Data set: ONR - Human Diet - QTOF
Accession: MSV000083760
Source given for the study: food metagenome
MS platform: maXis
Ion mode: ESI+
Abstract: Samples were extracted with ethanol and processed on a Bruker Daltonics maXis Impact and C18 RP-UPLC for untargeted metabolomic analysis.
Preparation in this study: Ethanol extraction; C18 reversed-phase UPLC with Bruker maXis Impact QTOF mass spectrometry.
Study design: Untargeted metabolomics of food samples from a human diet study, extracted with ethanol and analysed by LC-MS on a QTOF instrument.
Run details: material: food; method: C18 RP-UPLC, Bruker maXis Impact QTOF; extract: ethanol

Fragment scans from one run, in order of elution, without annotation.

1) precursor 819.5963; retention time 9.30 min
LARGE (above 20% of base peak) | 184.0731
MEDIUM (5-20%) | 185.0768, 633.5800
SMALL (below 5%) | 634.5841, 186.0780, 124.9998, 817.6472, 816.6476

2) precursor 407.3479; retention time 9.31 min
LARGE (above 20% of base peak) | 184.0730, 264.2704
MEDIUM (5-20%) | 124.9994, 265.2733
SMALL (below 5%) | 86.0955, 405.1754, 135.0034, 264.2364, 185.0735, 95.0862

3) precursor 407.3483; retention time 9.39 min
LARGE (above 20% of base peak) | 184.0726, 264.2693
MEDIUM (5-20%) | 265.2704, 124.9993, 185.0780
SMALL (below 5%) | 405.1832, 251.0905

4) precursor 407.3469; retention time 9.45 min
LARGE (above 20% of base peak) | 184.0731, 264.2692
MEDIUM (5-20%) | 265.2747, 86.0968, 124.9978, 185.0751
SMALL (below 5%) | 121.1018, 135.0012, 186.0780

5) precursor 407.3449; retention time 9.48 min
LARGE (above 20% of base peak) | 184.0736, 264.2682
MEDIUM (5-20%) | 185.0770, 265.2716, 124.9987
SMALL (below 5%) | 184.8917, 405.1766

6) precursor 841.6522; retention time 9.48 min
LARGE (above 20% of base peak) | 184.0732
MEDIUM (5-20%) | 207.9976, 659.5927, 185.0762, 838.6368, 660.6011, 655.5599, 779.5558
SMALL (below 5%) | 146.9816, 655.6104, 780.5643, 654.6153, 633.5792, 778.5933, 656.5820, 86.0971, 657.5898, 783.5760, 577.5156, 265.2499, 578.5220, 782.5634

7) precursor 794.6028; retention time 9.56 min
LARGE (above 20% of base peak) | 184.0733
MEDIUM (5-20%) | 606.5531, 735.5326, 794.5948, 736.5419, 146.9818, 185.0748, 607.5586, 605.5494, 186.0790
SMALL (below 5%) | 653.5586, 265.2527, 195.0081, 792.5013, 198.9773, 187.0786, 608.5678, 341.3066, 342.3070

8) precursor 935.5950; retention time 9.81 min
LARGE (above 20% of base peak) | 305.9807, 935.5973
MEDIUM (5-20%) | 306.9814, 206.0527, 146.9804, 184.0765, 283.0114, 286.9905, 283.2590, 782.5597, 288.9787, 303.9872

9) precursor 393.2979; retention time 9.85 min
LARGE (above 20% of base peak) | 393.2968, 184.0723, 264.2687, 149.0231
MEDIUM (5-20%) | 281.1721, 124.9995, 265.2754, 184.8848, 186.0736, 82.0673

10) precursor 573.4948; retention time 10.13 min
LARGE (above 20% of base peak) | 573.4953
SMALL (below 5%) | 571.4638, 165.0537, 571.4307, 137.0554, 267.1166, 336.2944

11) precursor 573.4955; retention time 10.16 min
LARGE (above 20% of base peak) | 573.4962
MEDIUM (5-20%) | 571.4637
SMALL (below 5%) | 123.0415, 124.0419, 109.0990, 223.0918

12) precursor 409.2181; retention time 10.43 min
LARGE (above 20% of base peak) | 184.0727, 264.2690
MEDIUM (5-20%) | 265.2736, 407.1999, 221.1181, 185.0742, 124.9988, 409.2151, 237.1122, 407.2368, 123.0396
SMALL (below 5%) | 351.1782, 81.0690, 209.0810, 291.1556, 239.0889, 181.0846, 347.1862

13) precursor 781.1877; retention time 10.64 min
LARGE (above 20% of base peak) | 781.1885, 184.0726
MEDIUM (5-20%) | 357.0682, 355.0685, 356.0731, 146.9810, 599.5003, 577.5216
SMALL (below 5%) | 299.0589, 723.4944, 223.0642, 301.0536, 359.0265, 371.0983, 724.4849, 300.0681, 342.0196, 600.5088, 431.0837, 225.0646, 167.0531, 360.0272

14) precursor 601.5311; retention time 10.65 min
LARGE (above 20% of base peak) | 601.5305
MEDIUM (5-20%) | 181.0830, 557.5040, 599.5007, 209.0814, 598.5297, 163.0721, 255.1167, 351.2086, 583.5611

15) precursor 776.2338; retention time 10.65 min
LARGE (above 20% of base peak) | 184.0728, 355.0698, 359.0266, 299.0603, 371.1017, 429.0862
MEDIUM (5-20%) | 285.0080, 223.0655, 356.0696, 357.0674, 341.0178, 281.0510, 431.0807, 266.9977, 372.1074, 445.1188, 224.0647, 631.5650, 430.0963, 361.0304, 300.0601, 605.5424

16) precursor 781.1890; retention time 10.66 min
LARGE (above 20% of base peak) | 781.1832, 184.0728
MEDIUM (5-20%) | 146.9811, 355.0709, 599.4999, 723.4924, 356.0733, 357.0677, 120.9671, 577.5226, 121.1030
SMALL (below 5%) | 206.0185, 371.1014, 285.0061, 297.0815, 359.0301, 360.0319, 300.0622, 373.1070, 358.0622, 578.5139, 286.0085

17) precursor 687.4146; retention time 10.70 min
LARGE (above 20% of base peak) | 687.4144, 685.4376
MEDIUM (5-20%) | 685.5646, 181.0833, 627.5329, 684.4280
SMALL (below 5%) | 195.1108, 235.1316, 137.0569

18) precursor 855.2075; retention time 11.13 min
LARGE (above 20% of base peak) | 855.2039, 355.0679, 356.0738, 357.0663
MEDIUM (5-20%) | 371.1014, 372.0964, 431.0882, 281.0475, 361.0237, 359.0335, 299.0623, 373.0937, 149.0465, 268.9969, 337.1312, 224.0610, 341.0173, 343.0091, 358.0677

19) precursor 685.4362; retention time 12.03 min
LARGE (above 20% of base peak) | 685.4368

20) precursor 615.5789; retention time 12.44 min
LARGE (above 20% of base peak) | 615.5787
SMALL (below 5%) | 613.5138, 137.0554, 613.3206, 237.1040, 613.5658, 217.1047, 123.0415, 90.9774, 255.1133, 179.0685, 197.0771, 181.0833, 183.0624, 193.0847, 132.9839, 253.1422, 321.1694, 395.2008, 135.0034

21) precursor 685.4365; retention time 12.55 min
LARGE (above 20% of base peak) | 685.4355
MEDIUM (5-20%) | 683.4447, 369.1897, 209.0765
SMALL (below 5%) | 123.0417, 195.0983, 329.1614, 253.1030, 355.0676, 237.1066, 683.6266, 197.0795, 615.5857, 281.0993, 295.1502, 181.0843, 381.1822, 419.1702, 193.0828

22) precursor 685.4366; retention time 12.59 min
LARGE (above 20% of base peak) | 685.4351
MEDIUM (5-20%) | 683.4337, 123.0410, 209.0814, 683.6296
SMALL (below 5%) | 195.1000, 137.0566, 277.1380, 193.0800, 325.1638, 323.1546, 293.1375, 295.1500, 181.0795, 239.0874, 469.2437

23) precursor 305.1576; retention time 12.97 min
LARGE (above 20% of base peak) | 305.1570, 303.1379
MEDIUM (5-20%) | 167.9927, 249.1070

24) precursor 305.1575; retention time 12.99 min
LARGE (above 20% of base peak) | 305.1569
MEDIUM (5-20%) | 303.1432
SMALL (below 5%) | 167.9921

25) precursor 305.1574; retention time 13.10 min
LARGE (above 20% of base peak) | 305.1562, 303.1428
SMALL (below 5%) | 167.9949, 212.2368, 247.0963, 91.0537

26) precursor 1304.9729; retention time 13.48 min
LARGE (above 20% of base peak) | 701.9599, 703.9592, 683.9601
MEDIUM (5-20%) | 1304.9803, 711.9554, 702.9611, 704.9641, 713.9626, 685.9528, 622.0190
SMALL (below 5%) | 703.9018, 236.9043

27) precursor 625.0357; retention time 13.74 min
LARGE (above 20% of base peak) | 622.0285
MEDIUM (5-20%) | 623.0315, 540.0065
SMALL (below 5%) | 477.9895, 558.0157, 393.9704, 475.9944, 455.9883

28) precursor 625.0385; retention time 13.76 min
LARGE (above 20% of base peak) | 622.0289
MEDIUM (5-20%) | 623.0322, 540.0063
SMALL (below 5%) | 477.9906, 558.0174, 393.9707, 475.9936, 455.9878

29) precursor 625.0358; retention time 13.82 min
LARGE (above 20% of base peak) | 622.0283
MEDIUM (5-20%) | 623.0311, 540.0063
SMALL (below 5%) | 477.9893, 558.0161, 393.9709, 475.9940, 455.9883
